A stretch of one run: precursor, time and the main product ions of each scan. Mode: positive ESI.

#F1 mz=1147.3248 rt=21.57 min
m/z | Intensität
264.9385 | 68
280.9960 | 149
295.3310 | 45
341.0811 | 56
342.0107 | 103
355.0530 | 229
356.0890 | 196
372.1586 | 41
429.0021 | 259
430.1053 | 112
444.9492 | 61
446.0170 | 103
503.5594 | 74
504.4599 | 57
519.2296 | 72
816.2724 | 49
874.3083 | 60
890.3675 | 82
1095.4285 | 36
1110.1306 | 80
1111.4607 | 322
1112.3489 | 999

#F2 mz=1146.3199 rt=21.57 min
m/z | Intensität
248.9250 | 146
264.9479 | 65
267.1557 | 106
281.1503 | 423
285.1128 | 204
341.0237 | 147
355.1317 | 467
371.1910 | 195
429.1086 | 999
445.3527 | 201
502.1689 | 116
503.1268 | 483
873.2101 | 184
889.0852 | 54
963.6949 | 109
1042.1003 | 53
1092.7418 | 99
1093.5892 | 55
1095.1101 | 343
1109.9240 | 369
1110.8370 | 535
1111.4656 | 849

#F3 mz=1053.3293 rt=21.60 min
m/z | Intensität
743.8178 | 360
773.1053 | 939
805.8463 | 434
812.3782 | 173
877.9801 | 273
936.3366 | 163
938.5530 | 999
965.0775 | 137

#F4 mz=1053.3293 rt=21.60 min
m/z | Intensität
393.1664 | 47
403.8423 | 61
533.5223 | 59
534.8483 | 185
607.1862 | 147
630.6123 | 52
691.8053 | 52
712.9543 | 137
727.5081 | 124
753.2804 | 76
793.6300 | 66
846.8840 | 171
890.8976 | 147
937.7321 | 184
965.2111 | 999
968.6968 | 274
976.2592 | 340
993.5067 | 339
995.7603 | 178
997.8694 | 151
1001.3845 | 89
1010.5620 | 92

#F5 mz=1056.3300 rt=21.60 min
m/z | Intensität
355.2382 | 280
406.3225 | 484
407.8795 | 564
430.0063 | 378
671.0824 | 457
804.5591 | 170
824.5406 | 457
828.6156 | 742
842.1289 | 999
924.3172 | 147
928.8950 | 546
938.5320 | 811
971.5305 | 327
998.4344 | 338
1019.5657 | 952
1020.7582 | 629
1037.6465 | 834
1045.8092 | 545

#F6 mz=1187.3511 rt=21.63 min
m/z | Intensität
311.2486 | 263
532.3278 | 257
794.7078 | 595
796.6748 | 210
820.7701 | 134
832.2104 | 291
834.4404 | 182
840.6071 | 378
937.2240 | 100
966.0615 | 201
1072.5692 | 185
1100.3075 | 200
1127.3979 | 262
1128.5194 | 619
1130.4661 | 394
1150.7216 | 266
1170.0559 | 262
1170.8390 | 999

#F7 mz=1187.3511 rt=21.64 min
m/z | Intensität
283.2522 | 687
443.3372 | 301
512.6760 | 465
576.5187 | 199
743.2704 | 327
820.9584 | 317
838.6313 | 416
926.0004 | 824
946.6794 | 537
957.6035 | 629
986.4624 | 531
1044.3120 | 473
1071.7837 | 999
1102.3040 | 322
1106.8864 | 285
1129.4730 | 594
1130.2765 | 281
1143.5956 | 322
1149.3110 | 227
1149.9250 | 440
1151.6169 | 922
1169.5066 | 395

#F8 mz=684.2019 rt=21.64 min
m/z | Intensität
147.0661 | 152
149.0453 | 253
207.0330 | 147
221.0851 | 449
222.0854 | 54
223.0643 | 62
225.0435 | 206
239.0956 | 83
266.9998 | 141
281.0519 | 200
285.0103 | 147
299.0625 | 80
341.0188 | 999
342.0190 | 238
355.0711 | 453
356.0718 | 110
359.0293 | 410
360.0296 | 96
400.9859 | 153
429.0898 | 188
430.0909 | 61
475.0046 | 51

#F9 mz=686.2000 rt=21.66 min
m/z | Intensität
147.0657 | 224
149.0448 | 338
207.0326 | 220
221.0844 | 599
222.0849 | 154
223.0797 | 212
225.0432 | 275
266.9993 | 136
281.0509 | 216
341.0177 | 999
342.0183 | 564
343.0157 | 947
355.0701 | 497
356.0708 | 291
357.0677 | 546
359.0289 | 423
360.0287 | 240
361.0261 | 402
402.9829 | 188
429.0881 | 213
430.0900 | 174
431.0873 | 403

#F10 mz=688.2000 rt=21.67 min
m/z | Intensität
147.0658 | 182
149.0449 | 304
221.0844 | 362
222.0848 | 193
223.0807 | 287
225.0437 | 186
341.0175 | 348
342.0183 | 389
343.0155 | 999
344.0154 | 420
345.0135 | 378
356.0703 | 239
357.0678 | 530
358.0683 | 227
359.0620 | 214
360.0287 | 188
361.0263 | 437
362.0264 | 196
363.0243 | 162
431.0871 | 278
432.0864 | 170
433.0851 | 223

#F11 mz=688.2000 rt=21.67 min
m/z | Intensität
221.0942 | 26
223.1068 | 20
341.0062 | 56
341.9989 | 49
343.0264 | 139
343.9879 | 71
345.0057 | 79
355.1486 | 60
356.0690 | 73
357.0525 | 205
358.0509 | 95
359.0508 | 109
429.0738 | 154
430.0955 | 287
431.0923 | 999
432.0697 | 567
433.0424 | 860
447.1904 | 34
449.0785 | 31
671.1564 | 36

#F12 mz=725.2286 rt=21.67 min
m/z | Intensität
164.0317 | 42
250.2971 | 44
264.3294 | 109
311.3020 | 65
386.3771 | 81
387.2624 | 39
412.3239 | 39
459.3063 | 42
473.5786 | 36
544.5275 | 243
545.5601 | 132
546.5059 | 54
561.6613 | 48
562.6275 | 124
563.5567 | 59
583.5005 | 80
601.6061 | 50
667.5350 | 72
681.5018 | 999
682.4531 | 516
707.5167 | 206
717.1600 | 109

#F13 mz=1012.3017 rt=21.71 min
m/z | Intensität
147.0658 | 134
149.0452 | 181
221.0834 | 120
223.0636 | 137
225.0425 | 145
237.0791 | 696
266.9988 | 334
281.0511 | 450
285.0094 | 293
299.0629 | 169
341.0177 | 584
355.0698 | 868
359.0293 | 275
731.2656 | 164
787.3295 | 595
788.3375 | 240
843.3942 | 999
844.3977 | 668
899.4567 | 914
900.4610 | 594
955.5165 | 159
956.5255 | 135

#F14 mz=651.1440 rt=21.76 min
m/z | Intensität
221.1620 | 707
281.0928 | 252
295.0902 | 257
355.0689 | 999
369.2564 | 168
415.0768 | 177
429.0606 | 792
489.0438 | 445
519.2075 | 352
535.3201 | 281
562.9941 | 721
575.4581 | 230
577.3495 | 315
581.3845 | 259
591.0970 | 257
594.4614 | 180
608.6040 | 199
614.2863 | 277
615.3076 | 536
632.4946 | 581
633.4887 | 792
634.4475 | 377

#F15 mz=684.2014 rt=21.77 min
m/z | Intensität
147.0656 | 122
149.0449 | 188
207.0324 | 126
221.0843 | 399
223.0636 | 52
225.0429 | 157
239.0950 | 74
266.9989 | 103
281.0511 | 176
285.0096 | 114
295.1032 | 25
299.0620 | 70
324.9865 | 22
341.0177 | 999
355.0701 | 544
359.0285 | 445
400.9846 | 145
415.0365 | 25
418.9944 | 29
429.0883 | 307
475.0030 | 61

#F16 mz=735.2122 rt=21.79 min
m/z | Intensität
184.0486 | 999
251.2168 | 39
283.2503 | 59
294.3320 | 180
549.5593 | 38
588.6094 | 45
589.6606 | 186
609.8989 | 37
610.8950 | 93
611.6683 | 211
674.4370 | 143
675.3782 | 51
677.4465 | 121
691.4525 | 71
699.4031 | 39
700.5858 | 55
702.6160 | 62
703.6979 | 66
716.5219 | 134
717.5327 | 264
718.6810 | 108
719.4952 | 46

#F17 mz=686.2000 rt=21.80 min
m/z | Intensität
147.0656 | 228
149.0448 | 298
207.0320 | 150
221.0844 | 527
222.0854 | 171
223.0799 | 205
225.0433 | 235
266.9989 | 135
281.0512 | 169
341.0177 | 823
342.0181 | 510
343.0156 | 999
355.0705 | 438
356.0705 | 278
357.0679 | 543
359.0283 | 370
360.0285 | 196
361.0263 | 380
402.9829 | 162
429.0891 | 190
430.0901 | 137
431.0877 | 427

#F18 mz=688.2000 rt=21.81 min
m/z | Intensität
149.0447 | 248
221.0845 | 335
222.0841 | 155
223.0807 | 289
225.0439 | 150
283.0479 | 148
341.0171 | 330
342.0188 | 376
343.0154 | 999
344.0160 | 357
345.0142 | 357
356.0691 | 177
357.0680 | 501
358.0689 | 202
359.0633 | 191
360.0296 | 154
361.0267 | 430
362.0265 | 166
363.0252 | 190
431.0870 | 271
432.0863 | 183
433.0858 | 251

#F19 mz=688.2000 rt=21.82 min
m/z | Intensität
223.1445 | 33
341.0197 | 33
342.1745 | 42
343.1332 | 107
344.0397 | 63
345.0940 | 54
355.1768 | 64
356.0712 | 54
357.0404 | 225
358.1032 | 72
359.1284 | 110
429.0806 | 140
430.0701 | 228
431.1085 | 999
432.1400 | 556
433.1038 | 805
434.0541 | 21
449.1813 | 29
655.2028 | 24
671.5529 | 32

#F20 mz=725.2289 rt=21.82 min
m/z | Intensität
146.9817 | 999
149.9608 | 54
154.0436 | 53
223.2802 | 61
248.7791 | 65
267.7369 | 59
363.7348 | 66
462.1149 | 64
579.5353 | 328
592.3010 | 68
595.6580 | 64
601.5186 | 297
609.9307 | 59
653.1313 | 77
699.5341 | 55

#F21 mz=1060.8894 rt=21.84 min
m/z | Intensität
245.0934 | 42
402.2148 | 93
701.6816 | 34
702.6891 | 999

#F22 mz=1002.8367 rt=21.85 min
m/z | Intensität
189.0312 | 41
190.0375 | 24
245.0940 | 109
246.1002 | 96
302.1629 | 21
401.2093 | 33
402.2155 | 228
701.6800 | 39
702.6896 | 999

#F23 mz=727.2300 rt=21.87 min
m/z | Intensität
256.1091 | 23
563.7415 | 21
579.5998 | 22
580.6069 | 153
583.3911 | 23
601.5275 | 73
602.5182 | 999
603.4768 | 142
667.5291 | 28
669.4263 | 140
670.9995 | 32
683.4758 | 108
684.4305 | 50
691.6461 | 36
692.4295 | 21
698.5549 | 100
708.7458 | 44
709.7103 | 92
710.5300 | 425
717.3389 | 24
718.4925 | 27

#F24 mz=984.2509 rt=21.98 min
m/z | Intensität
149.0447 | 190
207.0316 | 104
223.0638 | 235
225.0435 | 142
266.9991 | 513
281.0508 | 616
282.0508 | 206
283.0479 | 148
285.0095 | 448
286.0105 | 118
287.0060 | 137
299.0615 | 280
341.0172 | 653
342.0178 | 274
343.0164 | 286
355.0698 | 999
356.0702 | 478
357.0672 | 536
359.0286 | 232
360.0290 | 112
361.0243 | 121
429.0869 | 125

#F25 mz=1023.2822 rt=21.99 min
m/z | Intensität
120.9661 | 314
146.9827 | 84
169.1417 | 68
208.2278 | 84
225.8400 | 82
254.2487 | 173
282.3315 | 71
319.8066 | 73
323.1388 | 425
374.2062 | 435
421.1626 | 64
440.2136 | 82
546.7991 | 75
587.3115 | 83
649.5189 | 297
650.5190 | 91
671.5027 | 999
672.5048 | 334
722.6559 | 342
723.6608 | 192
883.7275 | 71
958.7851 | 80

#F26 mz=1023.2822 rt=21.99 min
m/z | Intensität
323.3099 | 38
374.1487 | 203
375.1461 | 26
487.3648 | 31
671.5891 | 106
693.7396 | 48
721.7753 | 27
722.7621 | 223
723.8348 | 111
769.5686 | 999
770.5263 | 477
782.6445 | 25
810.6704 | 97
811.7374 | 29
906.5988 | 35
907.6696 | 25
962.8717 | 38
963.6940 | 44
964.7525 | 63
1004.9539 | 39
1005.6912 | 46
1006.7828 | 30

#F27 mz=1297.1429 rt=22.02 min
m/z | Intensität
1161.0070 | 27
1175.1257 | 173
1249.0050 | 256
1263.0342 | 999
1264.2941 | 34
1265.0704 | 130
1280.9419 | 44

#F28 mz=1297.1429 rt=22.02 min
m/z | Intensität
1099.9604 | 21
1159.9585 | 25
1172.9962 | 32
1173.9066 | 200
1247.2489 | 37
1248.0343 | 225
1261.9132 | 999
1262.9167 | 26
1263.9130 | 147
1279.8690 | 33

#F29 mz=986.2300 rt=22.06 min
m/z | Intensität
356.1243 | 23
373.1628 | 26
446.2301 | 27
447.0904 | 29
759.0857 | 54
810.5759 | 27
846.5117 | 100
847.1536 | 287
860.2618 | 49
861.0917 | 269
861.9501 | 84
863.0130 | 191
868.5994 | 56
869.5847 | 33
870.5959 | 98
877.1252 | 139
878.3497 | 261
879.1686 | 999
928.4930 | 50
949.7888 | 28
950.5129 | 25
968.4861 | 27

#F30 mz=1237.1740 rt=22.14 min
m/z | Intensität
966.8967 | 21
1013.1166 | 36
1026.0908 | 27
1027.0153 | 65
1099.0139 | 21
1100.1328 | 67
1100.9823 | 463
1114.3617 | 38
1115.0596 | 321
1131.1074 | 52
1188.2998 | 150
1189.0383 | 999
1202.9619 | 726
1204.1755 | 70
1205.0305 | 251
1220.8389 | 192
1221.7269 | 21

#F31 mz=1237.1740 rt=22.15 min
m/z | Intensität
1012.0151 | 39
1025.0961 | 21
1025.9478 | 75
1099.1991 | 85
1100.0992 | 425
1113.3156 | 39
1114.0359 | 252
1130.0404 | 26
1187.9586 | 999
1188.6091 | 31
1201.9948 | 813
1203.3671 | 78
1204.0714 | 226
1219.8835 | 195

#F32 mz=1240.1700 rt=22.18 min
m/z | Intensität
940.9232 | 23
1027.9955 | 24
1029.0482 | 40
1102.2665 | 98
1102.9807 | 374
1115.3511 | 45
1116.5194 | 90
1117.1720 | 152
1132.4041 | 21
1190.9030 | 999
1192.1392 | 40
1203.9014 | 60
1205.0048 | 725
1206.9962 | 281
1222.8469 | 214

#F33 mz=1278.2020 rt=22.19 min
m/z | Intensität
588.0952 | 366
630.0307 | 271
680.2762 | 164
809.4582 | 414
843.5797 | 414
1023.3584 | 248
1103.2009 | 168
1117.0782 | 370
1161.9258 | 213
1162.6073 | 269
1163.2592 | 269
1176.6377 | 212
1189.0436 | 486
1190.2649 | 221
1191.2219 | 234
1207.2051 | 232
1220.1459 | 999
1220.8350 | 220
1221.8131 | 207
1234.9299 | 358
1242.8890 | 681
1261.9602 | 192

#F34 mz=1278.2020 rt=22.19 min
m/z | Intensität
281.1063 | 414
653.4277 | 238
702.2326 | 262
797.2316 | 324
807.5469 | 688
833.4269 | 999
945.1274 | 241
946.1115 | 235
1021.9554 | 358
1155.3105 | 299
1156.9766 | 367
1162.6991 | 615
1190.0608 | 308
1193.0531 | 619
1194.0391 | 617
1207.1354 | 268
1218.3116 | 628
1220.0321 | 290
1220.8225 | 336
1242.6655 | 382
1259.7947 | 454
1260.9720 | 435

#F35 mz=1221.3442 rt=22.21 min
m/z | Intensität
267.1143 | 67
268.0962 | 56
281.0651 | 294
327.1298 | 54
341.0428 | 170
355.0804 | 397
356.0603 | 220
357.1938 | 102
369.3887 | 53
371.0395 | 49
429.1972 | 370
429.9915 | 141
431.0340 | 83
444.9787 | 82
446.3505 | 80
503.2000 | 147
504.1375 | 210
505.2623 | 150
1171.2527 | 92
1185.1593 | 195
1186.4883 | 603
1187.3685 | 999

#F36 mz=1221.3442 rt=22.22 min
m/z | Intensität
268.2146 | 53
281.0536 | 142
325.0358 | 58
325.9798 | 58
340.9905 | 128
342.0704 | 107
355.1177 | 449
356.1537 | 165
371.0796 | 62
372.2075 | 58
429.0621 | 422
430.0778 | 325
445.1881 | 111
503.0804 | 207
504.1557 | 252
575.4361 | 51
577.2733 | 50
725.9664 | 52
1184.3696 | 91
1185.0920 | 138
1185.7446 | 557
1186.3726 | 999

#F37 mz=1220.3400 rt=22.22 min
m/z | Intensität
265.0490 | 29
267.0056 | 61
281.0057 | 217
324.9839 | 43
340.9864 | 192
355.0344 | 465
371.0503 | 107
429.0227 | 580
429.6718 | 28
445.1283 | 151
503.0478 | 481
519.2885 | 43
651.1577 | 28
667.0291 | 24
725.3664 | 32
888.8852 | 22
946.4225 | 34
963.1071 | 28
1169.0718 | 63
1183.5240 | 208
1184.6113 | 480
1185.2509 | 999

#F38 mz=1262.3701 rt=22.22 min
m/z | Intensität
429.0233 | 64
609.1185 | 101
816.8456 | 92
848.5957 | 26
863.7675 | 97
911.2854 | 139
937.8158 | 56
1027.1857 | 124
1039.0426 | 47
1087.1139 | 27
1101.3574 | 158
1172.4789 | 95
1173.1971 | 108
1175.1614 | 999
1199.2744 | 124
1216.8344 | 52
1226.8646 | 66
1227.6439 | 85

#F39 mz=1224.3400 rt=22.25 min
m/z | Intensität
281.0098 | 101
283.9129 | 45
300.1857 | 49
343.9655 | 65
355.3188 | 152
356.1267 | 165
357.0530 | 227
358.1341 | 123
359.0811 | 53
415.9780 | 52
429.2075 | 114
430.1699 | 143
431.0301 | 71
446.8033 | 87
503.1161 | 68
504.4052 | 95
506.2626 | 101
1172.4971 | 107
1173.3152 | 137
1187.7587 | 287
1188.6794 | 565
1189.3262 | 999

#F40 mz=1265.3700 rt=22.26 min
m/z | Intensität
355.1200 | 139
415.1008 | 181
846.8165 | 200
911.3047 | 55
980.3853 | 180
1175.0125 | 139
1177.1967 | 999
1187.6827 | 170
1249.0712 | 49

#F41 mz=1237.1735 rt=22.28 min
m/z | Intensität
924.9873 | 25
1013.0733 | 25
1026.8640 | 69
1100.0280 | 102
1100.9816 | 366
1113.2599 | 24
1114.3878 | 129
1115.0426 | 389
1129.2262 | 21
1130.8965 | 600
1131.5537 | 23
1188.2853 | 161
1189.0603 | 999
1202.3661 | 68
1203.0594 | 391
1203.9708 | 32
1205.1459 | 136
1219.6770 | 23
1220.9916 | 404
1222.0938 | 26

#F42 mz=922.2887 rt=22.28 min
m/z | Intensität
147.0657 | 64
149.0448 | 90
207.0325 | 55
221.0847 | 42
223.0636 | 113
225.0429 | 60
266.9990 | 259
281.0511 | 384
285.0095 | 244
299.0618 | 151
324.9866 | 23
341.0176 | 527
355.0700 | 999
359.0283 | 204
371.1021 | 44
415.0367 | 34
429.0889 | 99

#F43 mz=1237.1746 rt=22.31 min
m/z | Intensität
938.0768 | 26
951.7666 | 24
1012.0226 | 65
1025.0333 | 43
1026.1196 | 143
1099.0492 | 53
1100.0947 | 461
1113.4418 | 138
1114.1200 | 521
1129.2825 | 247
1130.0956 | 857
1187.3303 | 177
1188.0332 | 999
1201.3430 | 76
1202.1217 | 450
1203.1411 | 27
1204.0562 | 191
1218.6144 | 51
1220.0491 | 724
1221.8148 | 25

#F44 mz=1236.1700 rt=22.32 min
m/z | Intensität
1011.0331 | 43
1025.1667 | 127
1099.0123 | 426
1113.0592 | 476
1128.4708 | 131
1129.1113 | 599
1187.0886 | 999
1200.5316 | 102
1201.2025 | 377
1202.4197 | 47
1203.1488 | 169
1217.5094 | 31
1219.0143 | 350

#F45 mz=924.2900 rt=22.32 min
m/z | Intensität
147.0651 | 75
149.0454 | 100
223.0634 | 99
225.0436 | 111
266.9986 | 357
267.9999 | 97
268.9972 | 97
281.0511 | 432
282.0508 | 132
283.0482 | 153
285.0085 | 305
286.0088 | 85
287.0076 | 92
299.0617 | 108
341.0176 | 460
342.0177 | 230
343.0156 | 247
355.0698 | 999
356.0690 | 396
357.0673 | 533
359.0283 | 191
361.0244 | 126

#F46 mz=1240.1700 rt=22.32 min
m/z | Intensität
1027.9509 | 21
1028.9900 | 67
1101.0042 | 33
1101.9825 | 68
1103.0288 | 280
1114.9211 | 22
1116.2817 | 114
1117.0992 | 320
1131.2061 | 43
1132.1884 | 157
1133.0897 | 475
1190.9854 | 999
1204.5581 | 153
1205.1960 | 318
1206.4132 | 65
1207.2552 | 172
1222.5105 | 149
1223.1357 | 320
1223.8721 | 36

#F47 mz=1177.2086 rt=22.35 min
m/z | Intensität
370.1727 | 33
833.2425 | 42
942.0583 | 45
951.9941 | 36
953.0824 | 115
965.1326 | 66
966.3364 | 89
967.1673 | 214
1039.5366 | 37
1041.0165 | 809
1054.4602 | 91
1055.2322 | 410
1071.1155 | 154
1128.2028 | 137
1129.0824 | 999
1132.9716 | 47
1142.0148 | 48
1143.0365 | 165
1145.1147 | 519
1158.9915 | 46
1160.2693 | 185
1161.1340 | 571

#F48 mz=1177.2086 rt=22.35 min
m/z | Intensität
461.0656 | 30
509.2780 | 26
744.1317 | 29
878.0151 | 35
906.3361 | 30
952.0826 | 99
965.1472 | 53
966.0319 | 121
1039.4766 | 159
1040.1605 | 343
1053.1580 | 40
1054.1525 | 265
1069.4458 | 41
1070.4200 | 49
1071.4661 | 24
1089.0244 | 53
1128.0167 | 999
1142.1685 | 64
1143.4912 | 48
1144.1420 | 245
1159.0087 | 59
1160.1641 | 420

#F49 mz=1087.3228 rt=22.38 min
m/z | Intensität
237.0297 | 52
250.1524 | 102
355.0959 | 560
356.0939 | 128
371.1703 | 203
429.1191 | 159
430.0984 | 51
503.2933 | 168
504.0140 | 127
505.0833 | 93
778.1530 | 36
800.1103 | 60
817.0856 | 47
956.2454 | 116
984.0375 | 44
999.9163 | 39
1023.2760 | 142
1029.5631 | 64
1030.5530 | 49
1037.9200 | 68
1039.2302 | 999
1053.1503 | 525

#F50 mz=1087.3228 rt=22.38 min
m/z | Intensität
281.0866 | 77
282.0939 | 149
340.9242 | 182
342.0035 | 233
354.9284 | 360
356.0692 | 448
371.1437 | 196
429.0483 | 203
430.0495 | 235
445.0735 | 147
503.1243 | 73
504.1602 | 143
518.2178 | 100
965.1356 | 205
969.5494 | 66
1029.1696 | 106
1035.6772 | 74
1037.6012 | 509
1038.3159 | 999
1052.2312 | 503
1069.3306 | 157
1071.0635 | 70

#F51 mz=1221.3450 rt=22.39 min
m/z | Intensität
281.0801 | 341
324.9304 | 60
341.0124 | 109
355.0739 | 466
356.2029 | 153
356.9231 | 48
415.1188 | 95
429.0253 | 298
429.9891 | 291
446.1218 | 66
502.6765 | 47
503.3297 | 60
504.0439 | 126
505.1510 | 66
774.6373 | 58
948.2281 | 72
981.5622 | 49
1164.4670 | 192
1171.0825 | 102
1185.8069 | 358
1187.2651 | 999
1221.3394 | 91

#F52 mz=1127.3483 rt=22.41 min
m/z | Intensität
281.2608 | 86
429.1002 | 53
503.0830 | 508
505.1611 | 152
712.4963 | 92
808.6989 | 141
839.5356 | 210
960.4297 | 140
966.0876 | 999
972.9310 | 267
992.8752 | 135
1010.6782 | 281
1012.0552 | 306
1039.9592 | 778
1069.8330 | 305
1070.4365 | 191
1077.0731 | 135
1077.9865 | 256
1092.5148 | 576
1109.9711 | 208
1110.8997 | 745

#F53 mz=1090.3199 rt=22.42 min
m/z | Intensität
281.1916 | 152
356.1575 | 305
357.0642 | 245
359.1110 | 46
373.0428 | 137
419.0356 | 167
429.2751 | 138
430.1180 | 192
445.1040 | 474
504.4227 | 575
505.2848 | 342
646.0990 | 117
656.5417 | 143
830.8919 | 258
963.8246 | 237
974.7999 | 152
1032.3700 | 239
1041.3049 | 674
1054.5010 | 80
1055.3848 | 999
1063.0394 | 126
1074.9675 | 297

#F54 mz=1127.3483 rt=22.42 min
m/z | Intensität
481.3599 | 237
505.1158 | 234
562.6339 | 608
757.4299 | 464
819.5591 | 214
860.4772 | 330
886.1357 | 275
908.6163 | 223
957.7637 | 179
965.1839 | 860
1009.2963 | 630
1017.7675 | 214
1030.0504 | 586
1035.6895 | 722
1039.0621 | 999
1067.9269 | 731
1068.9635 | 586
1069.8071 | 564
1077.0144 | 331
1078.0137 | 771
1081.6975 | 518
1109.6584 | 267

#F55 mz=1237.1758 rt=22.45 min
m/z | Intensität
683.9278 | 24
834.1266 | 24
880.0358 | 42
1013.9344 | 46
1025.9987 | 37
1027.3674 | 64
1028.0215 | 144
1100.9434 | 148
1101.9124 | 602
1115.0764 | 101
1115.9707 | 557
1117.9825 | 42
1131.8461 | 245
1189.4976 | 326
1190.0986 | 997
1203.9307 | 799
1204.8722 | 37
1206.0203 | 385
1208.1067 | 32
1220.6128 | 83
1221.8756 | 999
1222.7902 | 58

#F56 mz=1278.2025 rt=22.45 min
m/z | Intensität
851.7077 | 441
958.9070 | 502
979.4661 | 336
1017.3351 | 525
1101.0500 | 475
1103.3905 | 256
1115.0353 | 250
1159.5886 | 303
1161.8253 | 378
1163.6825 | 725
1190.5427 | 999
1191.2793 | 643
1194.8685 | 314
1221.8295 | 266
1237.8105 | 722
1242.7919 | 256
1243.9716 | 321
1244.9653 | 317
1249.7161 | 620
1250.6422 | 395
1260.9717 | 921
1262.0696 | 405

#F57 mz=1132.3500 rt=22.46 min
m/z | Intensität
505.2085 | 311
506.8950 | 387
705.6210 | 407
739.5165 | 355
747.5699 | 412
784.6374 | 757
798.5985 | 707
832.8921 | 395
860.6498 | 600
989.3369 | 386
996.6023 | 344
1000.4771 | 509
1002.7265 | 905
1043.3872 | 457
1044.1039 | 577
1072.5961 | 563
1096.7744 | 773
1097.7506 | 475
1113.7523 | 999
1114.6608 | 418
1116.2368 | 582
1128.1949 | 570

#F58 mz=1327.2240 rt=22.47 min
m/z | Intensität
1013.0509 | 42
1027.0013 | 52
1100.2378 | 60
1100.9957 | 187
1112.9646 | 42
1114.1997 | 54
1115.0190 | 169
1130.5894 | 65
1174.9797 | 160
1187.9518 | 84
1189.0453 | 699
1202.9642 | 321
1204.0074 | 55
1205.0542 | 214
1218.7889 | 50
1220.0007 | 56
1220.8713 | 385
1262.9568 | 47
1276.9822 | 999
1291.9968 | 73
1292.9630 | 445
1310.6982 | 53

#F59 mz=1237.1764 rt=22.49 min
m/z | Intensität
745.0145 | 23
893.1705 | 22
1011.4522 | 22
1013.0479 | 58
1026.1133 | 38
1027.1643 | 102
1099.1121 | 26
1100.3177 | 96
1101.0314 | 528
1114.2742 | 43
1115.1265 | 517
1116.9722 | 29
1130.4938 | 34
1131.2296 | 103
1187.8011 | 48
1189.1193 | 999
1203.0377 | 527
1204.4832 | 158
1205.1141 | 538
1205.9496 | 28
1220.9355 | 673
1221.5889 | 33

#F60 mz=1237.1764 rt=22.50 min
m/z | Intensität
892.1791 | 20
1011.9599 | 53
1025.7994 | 115
1099.2103 | 73
1100.0063 | 468
1112.6661 | 23
1113.9935 | 354
1130.0857 | 83
1187.9716 | 999
1201.9954 | 323
1203.4484 | 157
1204.0613 | 439
1219.8774 | 565
1220.6224 | 32

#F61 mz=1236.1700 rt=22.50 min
m/z | Intensität
876.9924 | 21
891.0460 | 22
936.8418 | 24
965.0435 | 27
1010.9868 | 95
1025.0133 | 132
1098.9828 | 553
1112.4500 | 37
1113.0929 | 377
1115.1069 | 33
1129.0631 | 92
1186.4178 | 126
1187.0565 | 999
1188.0182 | 26
1201.0552 | 393
1202.4733 | 158
1203.1366 | 496
1218.3773 | 155
1219.1490 | 527

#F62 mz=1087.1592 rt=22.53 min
m/z | Intensität
799.5093 | 39
833.5590 | 42
879.6165 | 32
967.1122 | 273
981.0233 | 28
1000.2590 | 20
1002.8697 | 26
1027.5831 | 22
1030.7374 | 37
1052.8101 | 59
1055.1465 | 999
1055.9686 | 40
1071.0682 | 774
1071.8577 | 68

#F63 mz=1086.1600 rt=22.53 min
m/z | Intensität
355.2297 | 42
891.1355 | 53
965.0688 | 134
1028.8264 | 25
1050.9296 | 29
1052.2621 | 139
1053.1340 | 999
1053.9213 | 21
1057.1136 | 24
1069.0448 | 909

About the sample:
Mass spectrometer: LTQ Velos ETD
Study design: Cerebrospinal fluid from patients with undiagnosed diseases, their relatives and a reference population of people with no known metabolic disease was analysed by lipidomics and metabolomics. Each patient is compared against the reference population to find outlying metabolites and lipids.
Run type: pooled QC
Method: LC-MS/MS lipidomics, positive mode
Study: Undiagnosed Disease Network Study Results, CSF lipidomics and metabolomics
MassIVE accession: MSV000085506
